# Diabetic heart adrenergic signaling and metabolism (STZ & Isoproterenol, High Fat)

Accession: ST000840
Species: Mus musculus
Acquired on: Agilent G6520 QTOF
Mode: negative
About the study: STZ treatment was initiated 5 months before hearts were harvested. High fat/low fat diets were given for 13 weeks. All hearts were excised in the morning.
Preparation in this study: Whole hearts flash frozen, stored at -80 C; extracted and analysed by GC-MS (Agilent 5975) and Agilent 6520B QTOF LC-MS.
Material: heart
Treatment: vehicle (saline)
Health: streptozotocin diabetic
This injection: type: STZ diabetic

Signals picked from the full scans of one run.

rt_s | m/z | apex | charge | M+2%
300 | 570.447 | 1.1e3 | - | -
300 | 264.046 | 1.0e3 | - | -
300 | 126.013 | 1.0e3 | - | -
300 | 996.551 | 9.9e2 | - | -
300 | 1069.580 | 8.9e2 | 1 | -
301 | 98.001 | 1.6e3 | - | -
301 | 1033.603 | 1.0e3 | - | -
301 | 795.507 | 9.7e2 | - | -
302 | 381.107 | 1.1e3 | - | -
302 | 534.469 | 1.1e3 | 1 | -
302 | 180.052 | 1.0e3 | - | -
302 | 991.925 | 8.5e2 | - | -
303 | 168.998 | 2.2e3 | - | -
303 | 1088.640 | 1.6e3 | - | -
303 | 203.985 | 8.9e2 | - | -
304 | 769.490 | 1.7e3 | - | -
304 | 474.174 | 1.3e3 | - | -
305 | 343.095 | 1.3e3 | - | -
306 | 978.947 | 3.9e3 | - | -
306 | 751.508 | 3.3e3 | - | -
306 | 312.211 | 1.9e3 | - | -
306 | 752.523 | 1.1e3 | - | -
307 | 170.003 | 1.2e3 | - | -
307 | 221.058 | 1.0e3 | - | -
308 | 962.611 | 2.1e3 | - | -
308 | 97.022 | 1.6e3 | - | -
308 | 241.202 | 1.2e3 | - | -
308 | 1089.641 | 1.1e3 | - | -
309 | 745.459 | 2.4e3 | 1 | -
309 | 995.551 | 1.6e3 | - | -
309 | 301.078 | 1.2e3 | - | -
309 | 806.517 | 9.7e2 | - | -
310 | 836.515 | 4.9e3 | - | -
310 | 810.484 | 1.2e3 | - | -
310 | 183.128 | 9.1e2 | - | -
311 | 214.140 | 1.7e3 | - | -
312 | 452.121 | 1.2e3 | - | -
312 | 287.147 | 1.1e3 | - | -
313 | 341.064 | 2.0e3 | - | -
313 | 778.532 | 9.6e2 | - | -
314 | 891.564 | 3.0e3 | - | -
314 | 719.441 | 2.0e3 | - | -
314 | 241.081 | 1.6e3 | - | -
314 | 760.465 | 1.3e3 | - | -
314 | 762.543 | 8.3e2 | - | -
316 | 473.163 | 2.2e3 | - | -
316 | 421.107 | 1.5e3 | - | -
316 | 185.109 | 1.2e3 | - | -
316 | 359.111 | 8.1e2 | - | -
317 | 961.608 | 3.7e3 | - | -
317 | 761.548 | 1.8e3 | - | -
317 | 343.103 | 1.5e3 | - | -
317 | 963.615 | 9.2e2 | - | -
318 | 837.518 | 2.7e3 | - | -
318 | 832.600 | 1.5e3 | - | -
318 | 939.595 | 8.2e2 | - | -
319 | 769.480 | 3.6e3 | - | -
319 | 309.193 | 1.1e3 | - | -
319 | 443.114 | 1.0e3 | - | -
319 | 380.076 | 9.4e2 | - | -
320 | 88.120 | 1.3e3 | - | -
320 | 474.170 | 1.1e3 | - | -
321 | 1051.030 | 1.7e3 | - | -
321 | 496.142 | 1.6e3 | - | -
321 | 149.039 | 1.2e3 | - | -
322 | 211.992 | 3.3e3 | - | -
322 | 407.140 | 1.1e3 | - | -
322 | 773.493 | 8.7e2 | - | -
323 | 169.114 | 1.3e3 | - | -
324 | 211.121 | 1.4e3 | - | -
324 | 737.507 | 1.3e3 | - | -
324 | 257.225 | 1.1e3 | - | -
324 | 379.341 | 9.9e2 | - | -
324 | 938.963 | 8.5e2 | - | -
325 | 573.150 | 1.8e3 | 1 | -
325 | 436.142 | 1.8e3 | - | -
325 | 212.057 | 1.7e3 | - | -
326 | 890.561 | 4.9e3 | - | -
326 | 938.604 | 3.3e3 | - | -
326 | 1130.561 | 1.4e3 | - | -
326 | 115.055 | 1.1e3 | - | -
326 | 474.174 | 9.5e2 | - | -
327 | 316.243 | 8.2e2 | - | -
328 | 343.108 | 1.3e3 | - | -
328 | 455.106 | 9.2e2 | - | -
329 | 919.597 | 3.7e3 | 1 | -
329 | 478.066 | 1.7e3 | - | -
329 | 501.224 | 1.2e3 | - | -
329 | 1098.619 | 9.8e2 | 1 | -
330 | 315.240 | 3.5e3 | - | -
330 | 751.430 | 1.7e3 | - | -
330 | 149.037 | 1.2e3 | - | -
330 | 270.069 | 9.9e2 | - | -
330 | 806.529 | 9.8e2 | 1 | -
330 | 1131.562 | 9.5e2 | - | -
331 | 1108.576 | 1.3e3 | - | -
332 | 751.494 | 2.0e3 | - | -
332 | 747.468 | 8.5e2 | - | -
333 | 173.108 | 1.5e3 | - | -
333 | 354.331 | 1.2e3 | - | -
333 | 379.339 | 8.7e2 | - | -
334 | 268.209 | 1.3e3 | - | -
334 | 1109.579 | 1.1e3 | 1 | -
335 | 108.014 | 3.4e3 | - | -
335 | 436.083 | 2.0e3 | 1 | -
335 | 609.167 | 1.8e3 | - | -
335 | 1075.615 | 1.2e3 | - | -
336 | 557.115 | 4.6e3 | 1 | -
336 | 180.049 | 1.6e3 | - | -
337 | 168.009 | 1.2e3 | - | -
337 | 391.272 | 8.1e2 | - | -
338 | 429.165 | 3.9e3 | - | -
338 | 543.120 | 2.1e3 | - | -
338 | 913.598 | 1.4e3 | 1 | -
338 | 455.106 | 9.8e2 | - | -
338 | 1132.571 | 8.9e2 | - | -
339 | 892.553 | 2.3e3 | - | -
339 | 177.032 | 1.3e3 | - | -
340 | 327.015 | 4.2e3 | 1 | -
340 | 353.327 | 3.6e3 | - | -
340 | 314.229 | 1.3e3 | - | -
340 | 341.062 | 1.2e3 | - | -
341 | 1049.605 | 1.9e3 | - | -
341 | 581.209 | 1.8e3 | - | -
341 | 536.136 | 1.7e3 | - | -
341 | 340.992 | 1.7e3 | - | -
341 | 488.228 | 1.3e3 | - | -
342 | 696.233 | 1.8e3 | - | -
343 | 718.215 | 2.4e3 | 1 | -
343 | 207.002 | 1.3e3 | - | -
343 | 752.522 | 9.0e2 | - | -
343 | 382.978 | 8.1e2 | - | -
344 | 403.341 | 1.7e3 | - | -
344 | 1056.603 | 1.6e3 | 1 | -
344 | 857.335 | 1.6e3 | - | -
344 | 761.535 | 1.2e3 | - | -
344 | 502.092 | 8.7e2 | - | -
345 | 486.119 | 4.4e3 | 1 | 42
345 | 326.021 | 1.6e3 | - | -
345 | 893.551 | 1.3e3 | - | -
345 | 268.211 | 9.3e2 | - | -
345 | 287.150 | 8.4e2 | - | -
346 | 1048.601 | 3.4e3 | - | -
346 | 391.270 | 8.3e2 | - | -
347 | 464.137 | 4.2e3 | 1 | 49
347 | 766.511 | 2.9e3 | - | -
347 | 573.103 | 1.2e3 | - | -
347 | 625.241 | 1.1e3 | 1 | -
348 | 825.515 | 3.4e3 | - | -
348 | 845.521 | 1.7e3 | - | -
348 | 161.037 | 1.7e3 | - | -
348 | 625.236 | 1.6e3 | 1 | -
348 | 615.072 | 1.2e3 | - | -
348 | 1050.609 | 1.0e3 | - | -
349 | 239.065 | 2.7e3 | - | -
349 | 157.004 | 1.0e3 | - | -
349 | 1025.605 | 9.5e2 | - | -
350 | 198.062 | 1.9e3 | - | -
350 | 222.080 | 1.4e3 | - | -
350 | 304.221 | 1.0e3 | - | -
350 | 382.973 | 9.0e2 | - | -
350 | 450.142 | 9.0e2 | - | -
350 | 1084.581 | 8.2e2 | - | -
351 | 289.043 | 3.9e3 | - | -
352 | 1024.601 | 1.6e3 | - | -
353 | 430.165 | 8.9e2 | - | -
354 | 647.219 | 1.7e3 | - | -
354 | 558.116 | 8.4e2 | - | -
355 | 821.543 | 1.3e3 | - | -
355 | 731.467 | 8.8e2 | - | -
355 | 1058.615 | 8.5e2 | 1 | -
356 | 887.590 | 2.3e3 | - | -
356 | 841.938 | 2.1e3 | - | -
356 | 845.639 | 1.5e3 | - | -
356 | 254.065 | 1.2e3 | - | -
356 | 1159.957 | 1.0e3 | - | -
357 | 721.455 | 1.8e3 | 1 | -
357 | 847.613 | 9.0e2 | - | -
358 | 845.540 | 2.1e3 | - | -
358 | 198.060 | 2.1e3 | - | -
359 | 488.113 | 1.6e3 | - | -
359 | 217.019 | 1.5e3 | - | -
359 | 558.444 | 1.2e3 | - | -
359 | 269.234 | 1.0e3 | - | -
359 | 882.551 | 9.1e2 | 1 | -
360 | 780.524 | 2.1e3 | 1 | -
360 | 221.063 | 1.7e3 | - | -
360 | 813.511 | 1.6e3 | - | -
360 | 695.443 | 1.2e3 | - | -
360 | 359.103 | 9.7e2 | - | -
360 | 810.500 | 8.6e2 | 1 | -
361 | 101.018 | 1.6e3 | - | -
362 | 874.566 | 2.2e3 | 1 | -
362 | 93.029 | 1.5e3 | - | -
362 | 888.589 | 1.3e3 | 1 | -
362 | 959.942 | 1.2e3 | - | -
362 | 751.504 | 1.0e3 | - | -
363 | 767.514 | 1.5e3 | - | -
363 | 160.089 | 1.4e3 | - | -
363 | 743.512 | 1.3e3 | - | -
